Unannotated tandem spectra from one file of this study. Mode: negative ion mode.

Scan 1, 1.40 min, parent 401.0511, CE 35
MAIN PEAKS (over 10%): [232.874 275.880 285.072 303.083 357.897 382.902]
OTHER PEAKS (up to 10%): [191.019 300.930 304.087 356.900 358.071 364.026 383.120 384.050]

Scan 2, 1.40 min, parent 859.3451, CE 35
MAIN PEAKS (over 10%): [709.279 710.282 823.321 841.332 842.334]
OTHER PEAKS (up to 10%): [629.289 691.265 726.304 727.300 744.314 760.910 824.320]

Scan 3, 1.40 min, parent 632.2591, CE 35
MAIN PEAKS (over 10%): [290.111]
OTHER PEAKS (up to 10%): [291.114 408.184 470.190 572.231]

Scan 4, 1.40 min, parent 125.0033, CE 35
MAIN PEAKS (over 10%): [94.990 106.991]
OTHER PEAKS (up to 10%): [79.965 82.037]

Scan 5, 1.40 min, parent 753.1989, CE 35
MAIN PEAKS (over 10%): [462.100]
OTHER PEAKS (up to 10%): [370.054 463.104 709.206]

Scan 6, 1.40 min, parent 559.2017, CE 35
MAIN PEAKS (over 10%): [430.158 460.982 461.866 461.996 541.190 542.193]
OTHER PEAKS (up to 10%): [315.131 412.147 413.131 438.997 455.023 460.948 480.182 523.179]

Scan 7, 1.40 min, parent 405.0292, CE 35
MAIN PEAKS (over 10%): [191.019 285.061 387.018]
OTHER PEAKS (up to 10%): [192.023 386.084 387.087]

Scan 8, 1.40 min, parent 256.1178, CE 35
MAIN PEAKS (over 10%): [212.123 238.105]
OTHER PEAKS (up to 10%): [128.046 194.111 196.115 239.089 239.108]

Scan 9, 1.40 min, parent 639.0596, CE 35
MAIN PEAKS (over 10%): [541.091 542.093]
OTHER PEAKS (up to 10%): [432.970 541.967 558.167 584.231 602.229]

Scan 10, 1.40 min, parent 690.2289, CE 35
MAIN PEAKS (over 10%): [534.195 632.263 633.267]
OTHER PEAKS (up to 10%): [330.114 348.081]

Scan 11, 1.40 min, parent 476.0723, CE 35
MAIN PEAKS (over 10%): [167.021 175.024 193.035 247.838 254.981 300.039 396.114 397.118 432.970]
OTHER PEAKS (up to 10%): [282.028 308.084 357.031 362.928 458.947]

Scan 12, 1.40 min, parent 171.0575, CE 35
MAIN PEAKS (over 10%): [100.050 127.063 128.047]
OTHER PEAKS (up to 10%): [78.966]

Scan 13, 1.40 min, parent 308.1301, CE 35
MAIN PEAKS (over 10%): [125.005 128.049 156.046]
OTHER PEAKS (up to 10%): [101.035 112.052 113.036 119.047 129.052 160.078 170.063 211.022 264.042 273.137 290.117]

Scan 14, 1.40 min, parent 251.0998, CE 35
MAIN PEAKS (over 10%): [71.019 85.036 87.015 89.031 99.016 101.032 113.033 129.030 131.045 143.046 203.074 205.053 214.906 233.087]

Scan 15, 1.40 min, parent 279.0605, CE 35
MAIN PEAKS (over 10%): [128.035]
OTHER PEAKS (up to 10%): [129.038 147.938 160.061 235.918]

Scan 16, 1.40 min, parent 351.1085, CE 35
MAIN PEAKS (over 10%): [272.125 315.130]
OTHER PEAKS (up to 10%): [165.066 182.093 225.099 260.915 291.075 298.104 315.884 316.134 334.081]

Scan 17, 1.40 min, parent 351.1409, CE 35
MAIN PEAKS (over 10%): [272.150 315.160 316.163]
OTHER PEAKS (up to 10%): [165.081 175.040 182.110 225.120 279.933 291.102 315.912 322.096]

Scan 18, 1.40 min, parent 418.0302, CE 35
MAIN PEAKS (over 10%): [302.051 320.062]
OTHER PEAKS (up to 10%): [240.051 303.055 307.067 321.065]

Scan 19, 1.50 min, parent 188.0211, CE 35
MAIN PEAKS (over 10%): [108.129]
OTHER PEAKS (up to 10%): [125.117 169.015]

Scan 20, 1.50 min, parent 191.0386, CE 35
MAIN PEAKS (over 10%): [111.121 129.046 172.924]
OTHER PEAKS (up to 10%): [146.963]

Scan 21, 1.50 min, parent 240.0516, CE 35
MAIN PEAKS (over 10%): [110.023 111.007 129.036]
OTHER PEAKS (up to 10%): [111.026 124.005 152.068 178.047 195.873]

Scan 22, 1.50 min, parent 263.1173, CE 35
MAIN PEAKS (over 10%): [98.955 145.061 213.124 245.948]
OTHER PEAKS (up to 10%): [96.960 172.940 191.919 203.056 208.891 209.929 214.128 219.950 244.082 245.066]

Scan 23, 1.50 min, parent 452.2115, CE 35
MAIN PEAKS (over 10%): [245.117 302.144 332.157 333.092 354.999 362.170 363.173 365.170 422.197 423.200 434.198 434.243]
OTHER PEAKS (up to 10%): [390.204 404.185]

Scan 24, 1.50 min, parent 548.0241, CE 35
MAIN PEAKS (over 10%): [167.021 312.005 330.016 342.044 355.995 357.000 358.010 444.011 458.029 460.040 504.034 505.037 530.013 530.175]

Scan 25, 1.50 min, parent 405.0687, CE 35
MAIN PEAKS (over 10%): [191.007 386.948]

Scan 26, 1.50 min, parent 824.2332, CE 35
MAIN PEAKS (over 10%): [632.140 633.168]

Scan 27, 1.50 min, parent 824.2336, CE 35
MAIN PEAKS (over 10%): [632.118 633.121]

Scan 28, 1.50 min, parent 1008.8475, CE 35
MAIN PEAKS (over 10%): [835.283 907.304 907.805 908.308 949.316 949.815 958.319 958.821 959.322 999.837]
OTHER PEAKS (up to 10%): [836.286 961.314 979.325 1000.337]

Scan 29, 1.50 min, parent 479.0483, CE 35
MAIN PEAKS (over 10%): [216.909 342.044 343.047 358.840 359.097 360.101 380.823 460.951]
OTHER PEAKS (up to 10%): [254.856 294.973 303.014 303.941 373.948 374.950]

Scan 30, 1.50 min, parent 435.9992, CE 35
MAIN PEAKS (over 10%): [199.959 228.965 258.006 258.010 259.011 302.001 331.977 331.981 332.986 392.005 417.986 418.992]
OTHER PEAKS (up to 10%): [170.018 200.969]

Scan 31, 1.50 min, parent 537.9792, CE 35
MAIN PEAKS (over 10%): [216.909 364.026 419.094 438.997 440.008 440.078]
OTHER PEAKS (up to 10%): [191.019 396.788 417.162 439.873 439.945 440.999 459.135 461.141]

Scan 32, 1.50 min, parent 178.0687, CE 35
MAIN PEAKS (over 10%): [134.021]

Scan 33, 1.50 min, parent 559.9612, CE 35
MAIN PEAKS (over 10%): [461.993 462.997]
OTHER PEAKS (up to 10%): [216.909 330.840 424.048 440.011 460.980 461.850 541.189 541.951 542.192]

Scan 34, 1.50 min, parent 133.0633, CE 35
MAIN PEAKS (over 10%): [71.020 73.000 75.016 87.053 89.033 96.979 115.051]
OTHER PEAKS (up to 10%): [57.003 57.040 59.019 85.037 86.069 114.030 115.014]

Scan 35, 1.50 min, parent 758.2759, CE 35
MAIN PEAKS (over 10%): [632.264 633.267]
OTHER PEAKS (up to 10%): [722.168]

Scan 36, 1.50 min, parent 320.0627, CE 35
MAIN PEAKS (over 10%): [240.051 302.051 303.055]
OTHER PEAKS (up to 10%): [241.055 261.061]

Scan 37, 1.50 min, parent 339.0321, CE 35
MAIN PEAKS (over 10%): [191.036 234.975 295.001]
OTHER PEAKS (up to 10%): [111.018 192.040 268.983 321.019 321.051]

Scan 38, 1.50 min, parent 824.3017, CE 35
MAIN PEAKS (over 10%): [632.255 633.259]
OTHER PEAKS (up to 10%): [726.201]

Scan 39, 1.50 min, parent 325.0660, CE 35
MAIN PEAKS (over 10%): [168.028 174.040 192.053 196.023 248.018 307.055]
OTHER PEAKS (up to 10%): [167.021 169.031 205.035 209.054 210.038 235.033 266.028 308.059]

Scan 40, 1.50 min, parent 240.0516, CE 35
MAIN PEAKS (over 10%): [111.007 111.026 124.005 129.036 152.068 178.047 179.078 195.873 195.885 196.047 196.068 197.060 213.046 222.034]

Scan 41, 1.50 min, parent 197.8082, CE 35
MAIN PEAKS (over 10%): [96.960 127.051 138.970 140.046 151.061 153.092 154.062 160.842 162.839 169.073 180.981]
OTHER PEAKS (up to 10%): [80.965 126.988 154.025]

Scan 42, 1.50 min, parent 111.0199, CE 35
MAIN PEAKS (over 10%): [67.026]
OTHER PEAKS (up to 10%): [83.022]

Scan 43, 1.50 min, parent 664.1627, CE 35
MAIN PEAKS (over 10%): [258.003 331.973 435.993 436.997]
OTHER PEAKS (up to 10%): [191.033 301.996 392.000 417.981]

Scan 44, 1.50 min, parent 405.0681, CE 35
MAIN PEAKS (over 10%): [191.031 386.962]
OTHER PEAKS (up to 10%): [191.966]

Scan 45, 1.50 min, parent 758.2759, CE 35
MAIN PEAKS (over 10%): [632.190 633.155]

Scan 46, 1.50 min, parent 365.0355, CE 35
MAIN PEAKS (over 10%): [167.021 191.019 213.001 246.044 305.051]
OTHER PEAKS (up to 10%): [169.012 189.040 214.005 246.007 260.876 320.895 321.013 346.877 347.024]

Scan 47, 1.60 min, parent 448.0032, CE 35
MAIN PEAKS (over 10%): [167.970 185.982 195.967 257.974 298.009 299.010 345.016 386.983 387.030 430.976]
OTHER PEAKS (up to 10%): [300.070 315.039 358.986 429.986]

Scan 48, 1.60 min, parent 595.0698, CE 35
MAIN PEAKS (over 10%): [497.101 498.103]

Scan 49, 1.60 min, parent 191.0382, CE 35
MAIN PEAKS (over 10%): [111.058 172.956]

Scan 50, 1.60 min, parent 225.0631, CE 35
MAIN PEAKS (over 10%): [197.041]

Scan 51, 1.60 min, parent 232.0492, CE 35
MAIN PEAKS (over 10%): [79.963 80.971 145.008 152.084 189.014 203.019 208.939]
OTHER PEAKS (up to 10%): [95.983 137.059 153.087 160.931 160.968 161.017 212.990]

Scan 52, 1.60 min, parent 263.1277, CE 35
MAIN PEAKS (over 10%): [145.074 245.115]
OTHER PEAKS (up to 10%): [127.062 146.077]

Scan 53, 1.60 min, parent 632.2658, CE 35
MAIN PEAKS (over 10%): [290.118]
OTHER PEAKS (up to 10%): [291.121 408.191 572.238]

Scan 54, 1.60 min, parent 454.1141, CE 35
MAIN PEAKS (over 10%): [232.874 302.051 333.969 334.834 334.927 335.055 355.914 355.995 356.146 356.927 374.109 374.806 436.109 437.113]

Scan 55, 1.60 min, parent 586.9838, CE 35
MAIN PEAKS (over 10%): [342.044 350.966 373.039 378.961 394.956 395.961 396.835 488.870 489.073 499.003 516.029 542.993 568.834 568.973]

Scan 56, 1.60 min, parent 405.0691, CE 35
MAIN PEAKS (over 10%): [190.992 386.964]

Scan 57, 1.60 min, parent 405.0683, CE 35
MAIN PEAKS (over 10%): [191.015 386.953]

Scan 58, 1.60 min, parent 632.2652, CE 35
MAIN PEAKS (over 10%): [290.083]
OTHER PEAKS (up to 10%): [291.011 408.122 572.143]

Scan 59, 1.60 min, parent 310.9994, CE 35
MAIN PEAKS (over 10%): [191.038]
OTHER PEAKS (up to 10%): [111.019 192.042 292.986]

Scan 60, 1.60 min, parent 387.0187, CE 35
MAIN PEAKS (over 10%): [191.019 213.001 343.028]
OTHER PEAKS (up to 10%): [173.009 192.023 256.004 266.946 282.981 299.073 325.017 342.017 344.031 368.165 368.975]
